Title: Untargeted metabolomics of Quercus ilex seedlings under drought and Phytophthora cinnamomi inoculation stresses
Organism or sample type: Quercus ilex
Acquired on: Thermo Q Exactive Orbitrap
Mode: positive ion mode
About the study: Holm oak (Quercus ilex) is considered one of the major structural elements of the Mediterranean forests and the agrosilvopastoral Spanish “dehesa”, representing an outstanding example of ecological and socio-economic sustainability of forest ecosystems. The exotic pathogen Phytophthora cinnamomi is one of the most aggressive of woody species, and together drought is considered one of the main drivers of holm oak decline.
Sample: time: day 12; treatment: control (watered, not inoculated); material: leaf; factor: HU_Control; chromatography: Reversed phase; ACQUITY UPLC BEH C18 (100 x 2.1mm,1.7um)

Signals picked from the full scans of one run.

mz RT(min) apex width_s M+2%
237.148 7.28 1.4e6 3 -
575.245 7.29 2.9e6 3 -
123.044 7.29 4.8e6 3 -
224.128 7.29 1.8e6 3 -
241.140 7.29 1.3e6 4 -
543.240 7.30 5.1e6 3 -
547.198 7.30 1.3e6 3 -
531.219 7.31 2.2e6 3 -
279.193 7.31 2.0e6 3 -
239.200 7.31 2.2e6 3 -
679.329 7.31 1.5e6 3 -
265.104 7.32 2.2e6 3 -
252.156 7.32 1.6e6 3 -
644.950 7.34 1.7e6 3 -
537.266 7.34 3.0e6 4 -
357.260 7.34 1.3e6 4 -
499.214 7.35 4.3e6 3 -
555.277 7.35 2.6e6 5 -
125.986 7.37 6.2e6 6 -
525.230 7.37 2.6e6 4 -
268.188 7.38 1.4e6 3 -
515.224 7.38 4.5e6 3 -
193.119 7.38 1.4e6 3 -
125.986 7.39 5.9e6 1 -
545.235 7.39 2.5e6 3 -
277.177 7.39 4.3e6 3 -
637.154 7.39 3.5e6 3 9
659.136 7.39 3.4e6 3 10
219.174 7.40 2.7e6 4 -
581.256 7.40 1.8e6 3 -
343.284 7.40 1.4e6 6 -
615.206 7.40 1.3e6 3 -
466.264 7.40 2.3e6 3 -
637.188 7.40 1.5e6 3 14
577.224 7.41 6.6e6 3 6
223.169 7.41 1.8e6 3 -
251.161 7.41 5.4e6 3 -
213.146 7.41 4.1e6 3 -
231.135 7.41 2.3e6 4 -
525.362 7.41 2.0e6 4 -
211.169 7.41 1.6e6 3 -
193.158 7.41 1.6e6 3 -
547.344 7.42 6.7e6 4 5
279.193 7.42 3.5e6 3 -
291.120 7.44 1.4e6 3 -
125.986 7.45 6.5e6 5 -
439.193 7.45 4.1e6 4 -
623.230 7.45 1.4e6 3 -
177.163 7.46 3.4e6 3 -
195.174 7.46 2.0e6 3 -
238.177 7.46 1.2e7 3 -
216.195 7.46 7.2e6 3 -
423.234 7.46 1.7e6 10 -
701.492 7.47 3.0e6 3 -
353.156 7.47 9.8e6 3 -
487.214 7.48 2.6e6 4 -
231.099 7.49 4.8e6 5 -
441.245 7.49 2.8e6 5 -
547.214 7.50 1.1e7 3 6
125.986 7.51 6.8e6 4 -
439.229 7.52 5.3e6 4 -
341.266 7.52 4.0e6 3 -
541.224 7.52 2.2e6 3 -
301.273 7.52 1.9e6 3 -
149.023 7.54 5.9e6 3 -
223.096 7.54 5.2e6 3 -
381.260 7.54 1.5e6 24 -
163.039 7.54 1.4e6 3 -
177.054 7.55 7.6e6 3 -
501.229 7.55 2.8e6 3 -
531.276 7.55 1.6e6 4 -
466.264 7.55 1.5e6 4 -
181.049 7.55 1.5e6 3 -
471.219 7.55 4.4e6 4 -
545.328 7.55 2.9e6 4 -
137.132 7.55 1.8e6 5 -
307.263 7.56 1.9e6 4 -
758.034 7.58 3.0e6 4 -
139.054 7.58 1.4e6 176 -
293.172 7.59 1.2e7 3 -
339.177 7.59 6.8e6 5 -
235.169 7.59 2.5e6 3 -
125.986 7.59 7.1e6 5 -
239.200 7.59 1.9e6 3 -
267.195 7.59 1.6e6 3 -
203.179 7.60 1.2e7 4 -
418.279 7.60 1.3e6 4 -
423.234 7.61 9.9e6 3 3
585.193 7.61 6.3e6 3 7
527.245 7.61 6.2e6 4 -
563.211 7.61 2.1e6 3 -
580.238 7.61 1.5e6 3 -
221.189 7.61 3.8e6 4 -
147.117 7.61 2.5e6 4 -
221.114 7.62 1.1e7 3 -
181.122 7.62 7.3e6 3 -
199.133 7.62 5.8e6 3 -
279.193 7.62 2.7e6 6 -
213.148 7.62 1.6e6 3 -
547.214 7.62 3.9e6 5 6
439.229 7.63 5.0e6 3 -
201.163 7.63 1.8e6 4 -
393.187 7.63 6.4e6 3 -
433.206 7.63 1.3e6 3 -
593.198 7.63 1.3e6 3 -
683.266 7.64 6.8e6 3 9
350.119 7.64 2.3e6 3 -
678.311 7.64 2.2e6 3 -
661.284 7.64 2.1e6 3 9
175.148 7.64 1.6e6 4 -
529.261 7.65 4.2e6 3 -
263.164 7.65 3.9e6 3 -
559.214 7.66 2.5e6 3 -
195.174 7.66 3.7e6 3 -
177.163 7.66 3.4e6 3 -
213.184 7.66 2.1e6 3 -
243.099 7.66 1.7e6 3 -
537.266 7.67 1.1e7 3 5
814.576 7.67 2.1e6 4 -
515.283 7.67 2.0e6 4 -
345.154 7.67 1.9e6 3 -
277.119 7.68 1.6e6 3 -
180.135 7.69 6.5e6 3 -
763.162 7.69 1.3e6 3 -
127.979 7.71 1.8e6 170 -
223.130 7.71 1.3e6 3 -
125.986 7.71 7.6e6 6 -
383.276 7.72 9.3e6 5 -
277.177 7.72 3.1e6 9 -
519.183 7.73 1.4e6 3 -
233.151 7.73 1.7e6 3 -
579.219 7.74 2.2e6 4 -
639.240 7.75 1.4e6 3 -
231.135 7.75 4.2e6 4 -
459.219 7.75 1.7e6 3 -
499.214 7.76 2.5e6 3 -
423.234 7.77 7.1e6 3 3
279.193 7.77 2.6e6 6 -
203.179 7.77 8.2e6 3 -
555.276 7.77 4.6e6 4 -
673.391 7.77 2.1e6 3 -
701.146 7.77 1.9e6 4 9
455.224 7.78 3.3e6 3 -
345.299 7.78 1.6e6 4 -
125.986 7.78 8.0e6 7 -
363.310 7.78 4.2e6 4 -
327.289 7.78 2.9e6 4 -
182.023 7.78 1.7e6 192 -
309.278 7.78 1.6e6 4 -
291.268 7.79 2.6e6 4 -
441.245 7.79 1.4e6 6 -
545.328 7.79 1.7e6 4 -
283.081 7.81 1.9e6 3 -
437.214 7.83 1.5e6 6 -
229.143 7.84 1.4e6 3 -
246.169 7.84 1.3e6 3 -
165.127 7.85 2.7e6 3 -
243.159 7.85 2.3e6 3 -
421.219 7.85 2.1e6 3 -
147.117 7.85 1.8e6 3 -
257.174 7.85 2.7e6 3 -
227.104 7.85 2.5e6 3 -
579.219 7.86 3.9e6 3 7
539.226 7.86 1.8e6 3 -
565.261 7.87 2.8e6 3 -
235.166 7.87 2.1e6 4 -
529.333 7.88 4.7e6 3 6
383.276 7.89 6.4e6 7 -
184.985 7.89 2.5e6 196 -
351.213 7.89 2.1e6 3 -
455.224 7.89 1.5e6 4 -
251.161 7.89 4.4e6 3 -
229.179 7.89 4.0e6 3 -
429.281 7.90 1.3e6 3 -
641.352 7.91 1.4e6 3 -
527.245 7.91 4.0e6 8 6
663.334 7.91 1.4e6 4 -
381.057 7.92 3.8e6 3 -
359.075 7.92 3.6e6 3 -
489.356 7.93 3.2e6 3 7
228.195 7.94 9.9e6 4 -
250.177 7.94 6.8e6 4 -
395.203 7.94 1.9e6 3 -
279.093 7.95 2.1e6 3 -
165.127 7.95 1.4e6 3 -
673.391 7.96 1.1e7 5 10
453.335 7.96 5.3e6 3 5
237.184 7.98 1.5e6 4 -
277.177 7.98 5.6e6 3 -
255.195 7.99 1.4e6 3 -
423.234 7.99 7.6e6 4 3
221.189 7.99 3.1e6 4 -
203.179 8.00 5.2e6 4 -
539.282 8.00 1.9e6 3 -
239.125 8.05 1.9e6 3 -
805.172 8.06 2.1e6 5 15
421.219 8.06 2.0e6 6 -
277.177 8.07 5.6e6 3 -
783.190 8.07 2.0e6 5 17
255.195 8.07 1.5e6 3 -
